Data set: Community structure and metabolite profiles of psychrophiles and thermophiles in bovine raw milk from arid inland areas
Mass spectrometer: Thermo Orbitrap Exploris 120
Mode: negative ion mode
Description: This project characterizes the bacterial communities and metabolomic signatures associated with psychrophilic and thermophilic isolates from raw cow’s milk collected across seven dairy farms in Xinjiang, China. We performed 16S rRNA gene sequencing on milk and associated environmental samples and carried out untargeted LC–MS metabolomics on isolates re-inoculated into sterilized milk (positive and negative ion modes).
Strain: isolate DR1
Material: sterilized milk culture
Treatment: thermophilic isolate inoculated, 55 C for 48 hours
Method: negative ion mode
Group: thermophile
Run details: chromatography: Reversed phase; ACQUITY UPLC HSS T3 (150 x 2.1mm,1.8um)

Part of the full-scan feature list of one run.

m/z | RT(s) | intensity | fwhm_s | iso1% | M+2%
378.919 | 51 | 5.1e4 | 6 | - | -
709.870 | 51 | 4.3e4 | 2 | - | -
446.907 | 51 | 3.2e4 | 6 | - | -
704.848 | 51 | 3.2e4 | 4 | - | -
792.863 | 52 | 1.4e5 | 3 | - | -
936.804 | 52 | 1.1e5 | 3 | - | -
171.981 | 52 | 9.7e4 | 2 | - | -
679.858 | 52 | 9.4e4 | 2 | - | -
860.849 | 52 | 9.3e4 | 3 | - | -
675.875 | 52 | 8.0e4 | 1 | - | -
543.883 | 52 | 6.8e4 | 2 | 57 | -
300.975 | 52 | 6.7e4 | 3 | - | -
183.028 | 52 | 6.5e4 | 1 | - | -
802.843 | 52 | 6.3e4 | 3 | - | -
310.932 | 52 | 5.8e4 | 5 | - | -
908.808 | 52 | 4.6e4 | 2 | - | -
653.852 | 52 | 3.9e4 | 5 | - | -
630.859 | 52 | 3.9e4 | 2 | - | -
447.025 | 52 | 3.8e4 | 2 | - | -
714.846 | 52 | 3.5e4 | 2 | - | -
272.090 | 52 | 3.3e4 | 2 | - | -
257.078 | 52 | 3.0e4 | 3 | - | -
153.020 | 52 | 2.7e4 | 3 | - | -
127.041 | 52 | 2.1e4 | 2 | - | -
137.036 | 52 | 2.4e5 | 2 | - | -
560.905 | 52 | 1.9e5 | 4 | - | -
266.090 | 52 | 1.7e5 | 3 | - | -
734.857 | 52 | 1.6e5 | 4 | - | -
115.040 | 52 | 1.5e5 | 2 | - | -
130.088 | 52 | 1.5e5 | 5 | - | -
311.051 | 52 | 1.4e5 | 2 | - | -
211.974 | 52 | 1.1e5 | 1 | - | -
273.073 | 52 | 1.0e5 | 2 | - | -
645.865 | 52 | 8.0e4 | 4 | - | -
153.995 | 52 | 7.8e4 | 2 | - | -
328.946 | 52 | 7.1e4 | 4 | - | -
444.892 | 52 | 6.9e4 | 4 | - | -
334.078 | 52 | 6.9e4 | 2 | - | -
618.910 | 52 | 6.0e4 | 3 | - | -
436.950 | 52 | 5.5e4 | 2 | - | -
283.104 | 52 | 5.2e4 | 3 | - | -
643.855 | 52 | 4.9e4 | 4 | - | -
781.839 | 52 | 4.6e4 | 3 | - | -
690.880 | 52 | 4.2e4 | 2 | - | -
674.861 | 52 | 4.2e4 | 2 | - | -
334.051 | 52 | 4.1e4 | 2 | - | -
515.013 | 52 | 4.0e4 | 2 | - | -
293.125 | 52 | 4.0e4 | 2 | - | -
135.045 | 52 | 3.8e4 | 1 | - | -
593.385 | 52 | 3.5e4 | 3 | - | -
641.881 | 52 | 3.2e4 | 3 | - | -
186.114 | 52 | 2.9e4 | 1 | - | -
318.953 | 52 | 2.5e5 | 4 | - | -
212.971 | 52 | 2.2e5 | 1 | - | -
198.075 | 52 | 1.1e5 | 3 | - | -
379.038 | 52 | 1.1e5 | 3 | - | -
302.079 | 52 | 1.0e5 | 2 | - | -
251.079 | 52 | 1.0e5 | 2 | - | -
227.068 | 52 | 9.7e4 | 3 | - | -
282.085 | 52 | 8.5e4 | 2 | - | -
242.079 | 52 | 7.7e4 | 2 | - | -
180.067 | 52 | 6.5e4 | 3 | - | -
750.830 | 52 | 6.4e4 | 4 | - | -
524.895 | 52 | 6.4e4 | 3 | - | -
248.055 | 52 | 5.3e4 | 2 | - | -
135.032 | 52 | 5.2e4 | 2 | - | -
138.056 | 52 | 5.1e4 | 3 | - | -
634.863 | 52 | 4.6e4 | 4 | - | -
132.924 | 52 | 4.5e4 | 5 | - | -
507.878 | 52 | 4.2e4 | 4 | - | -
350.072 | 52 | 3.9e4 | 2 | - | -
260.959 | 52 | 3.5e4 | 5 | - | -
796.845 | 52 | 3.5e4 | 2 | - | -
876.823 | 52 | 3.5e4 | 1 | - | -
167.035 | 52 | 3.5e4 | 7 | - | -
982.787 | 52 | 3.4e4 | 2 | - | -
686.898 | 52 | 3.4e4 | 3 | - | -
164.036 | 52 | 3.2e4 | 5 | - | -
778.824 | 53 | 1.7e5 | 4 | 18 | -
664.854 | 53 | 1.2e5 | 5 | 27 | -
193.036 | 53 | 1.1e5 | 3 | - | -
846.812 | 53 | 1.1e5 | 3 | - | -
740.850 | 53 | 1.0e5 | 3 | - | -
493.920 | 53 | 8.1e4 | 4 | 39 | -
914.800 | 53 | 7.7e4 | 2 | - | -
687.846 | 53 | 5.8e4 | 3 | - | -
296.101 | 53 | 5.5e4 | 3 | - | -
606.873 | 53 | 5.2e4 | 3 | - | -
550.922 | 53 | 4.8e4 | 4 | - | -
688.837 | 53 | 4.4e4 | 3 | - | -
631.867 | 53 | 4.2e4 | 5 | - | -
337.016 | 53 | 4.0e4 | 6 | - | -
857.814 | 53 | 3.6e4 | 1 | - | -
150.042 | 53 | 3.5e4 | 2 | - | -
564.835 | 53 | 3.4e4 | 3 | - | -
712.840 | 53 | 3.2e4 | 2 | - | -
856.794 | 53 | 2.8e4 | 5 | - | -
672.862 | 53 | 2.2e5 | 3 | 17 | -
152.979 | 53 | 2.1e5 | 7 | - | -
462.906 | 53 | 1.9e5 | 5 | - | -
508.892 | 53 | 1.9e5 | 4 | 24 | -
165.020 | 53 | 1.6e5 | 3 | - | -
394.918 | 53 | 1.3e5 | 6 | - | -
423.916 | 53 | 9.7e4 | 5 | - | -
538.886 | 53 | 8.7e4 | 3 | - | -
312.096 | 53 | 8.3e4 | 3 | - | -
295.104 | 53 | 7.5e4 | 3 | - | -
884.790 | 53 | 7.1e4 | 4 | - | -
952.778 | 53 | 6.5e4 | 3 | - | -
585.864 | 53 | 6.0e4 | 3 | - | -
166.051 | 53 | 4.7e4 | 3 | - | -
458.870 | 53 | 4.2e4 | 3 | - | -
566.875 | 53 | 3.4e4 | 3 | - | -
531.898 | 53 | 3.2e4 | 4 | - | -
101.934 | 53 | 2.9e4 | 7 | - | -
818.815 | 53 | 2.8e4 | 3 | - | -
100.934 | 53 | 2.1e5 | 5 | - | -
614.856 | 53 | 1.3e5 | 5 | - | -
682.843 | 53 | 9.6e4 | 4 | - | -
619.858 | 53 | 6.3e4 | 4 | - | -
808.835 | 53 | 5.3e4 | 4 | - | -
748.814 | 53 | 4.9e4 | 5 | - | -
862.790 | 53 | 4.8e4 | 3 | - | -
721.841 | 53 | 4.3e4 | 4 | - | -
221.970 | 53 | 3.6e4 | 6 | - | -
736.847 | 53 | 3.6e4 | 2 | - | -
291.084 | 53 | 3.3e4 | 1 | - | -
323.136 | 53 | 2.6e4 | 2 | - | -
710.838 | 53 | 2.5e5 | 3 | 17 | -
130.945 | 53 | 8.1e4 | 5 | - | -
620.848 | 53 | 6.2e4 | 3 | - | -
726.812 | 53 | 5.5e4 | 4 | - | -
576.861 | 53 | 5.2e4 | 4 | - | -
644.851 | 53 | 4.0e4 | 3 | - | -
152.036 | 53 | 3.1e4 | 3 | - | -
756.822 | 53 | 2.9e4 | 1 | - | -
968.753 | 53 | 2.4e4 | 3 | - | -
218.950 | 54 | 2.4e5 | 8 | - | -
370.899 | 54 | 1.8e5 | 5 | - | -
416.884 | 54 | 9.3e4 | 4 | - | -
552.859 | 54 | 8.4e4 | 4 | - | -
816.802 | 54 | 7.3e4 | 4 | - | -
537.889 | 54 | 6.0e4 | 4 | - | -
794.804 | 54 | 4.9e4 | 3 | - | -
605.878 | 54 | 4.2e4 | 3 | - | -
551.870 | 54 | 4.0e4 | 2 | - | -
524.866 | 54 | 3.8e4 | 3 | - | -
266.933 | 54 | 3.6e4 | 4 | - | -
900.765 | 54 | 3.0e4 | 3 | - | -
590.836 | 54 | 1.4e5 | 3 | - | -
484.871 | 54 | 1.0e5 | 4 | - | -
348.896 | 54 | 8.0e4 | 4 | - | -
575.866 | 54 | 5.5e4 | 3 | - | -
258.943 | 54 | 4.3e4 | 7 | - | -
151.041 | 54 | 2.9e4 | 4 | - | -
271.228 | 54 | 2.8e4 | 5 | - | -
924.780 | 54 | 2.8e4 | 3 | - | -
486.871 | 54 | 2.5e4 | 3 | - | -
546.868 | 54 | 1.5e5 | 4 | - | -
302.912 | 54 | 1.2e5 | 6 | - | -
658.824 | 54 | 9.0e4 | 4 | - | -
137.025 | 54 | 5.3e4 | 11 | - | -
680.828 | 54 | 4.7e4 | 3 | - | -
410.892 | 54 | 4.3e4 | 13 | - | -
255.073 | 54 | 3.1e4 | 3 | - | -
706.834 | 54 | 2.9e4 | 4 | - | -
593.852 | 54 | 2.5e4 | 2 | - | -
522.849 | 55 | 7.8e4 | 5 | - | -
269.029 | 55 | 5.4e4 | 11 | - | -
454.861 | 55 | 5.4e4 | 5 | - | -
612.840 | 55 | 5.2e4 | 6 | 55 | -
303.084 | 55 | 2.7e4 | 2 | - | -
287.941 | 55 | 2.6e4 | 3 | - | -
197.067 | 55 | 2.0e4 | 3 | - | -
126.031 | 55 | 1.8e4 | 5 | - | -
326.931 | 55 | 7.7e4 | 6 | - | -
456.877 | 55 | 7.1e4 | 4 | - | -
236.940 | 55 | 7.1e4 | 5 | - | -
478.880 | 55 | 6.8e4 | 4 | - | -
388.889 | 55 | 6.1e4 | 5 | - | -
630.829 | 55 | 4.3e4 | 3 | - | -
130.958 | 55 | 3.5e4 | 6 | - | -
562.842 | 55 | 3.4e4 | 3 | - | -
832.778 | 55 | 3.3e4 | 2 | - | -
320.902 | 55 | 3.1e4 | 5 | - | -
922.767 | 55 | 2.7e4 | 3 | - | -
544.853 | 55 | 2.6e4 | 14 | - | -
386.874 | 55 | 2.4e4 | 4 | - | -
695.834 | 55 | 2.1e4 | 2 | - | -
241.034 | 55 | 6.8e4 | 4 | - | -
196.947 | 55 | 5.8e4 | 5 | - | -
353.110 | 55 | 4.5e4 | 3 | - | -
144.039 | 55 | 2.9e4 | 3 | - | -
151.062 | 55 | 2.6e4 | 5 | - | -
571.866 | 55 | 2.4e4 | 3 | - | -
647.841 | 55 | 1.9e4 | 2 | - | -
179.067 | 55 | 1.9e4 | 1 | - | -
692.837 | 55 | 1.5e4 | 3 | - | -
119.035 | 55 | 2.1e5 | 2 | - | -
241.084 | 55 | 1.8e5 | 4 | 10 | -
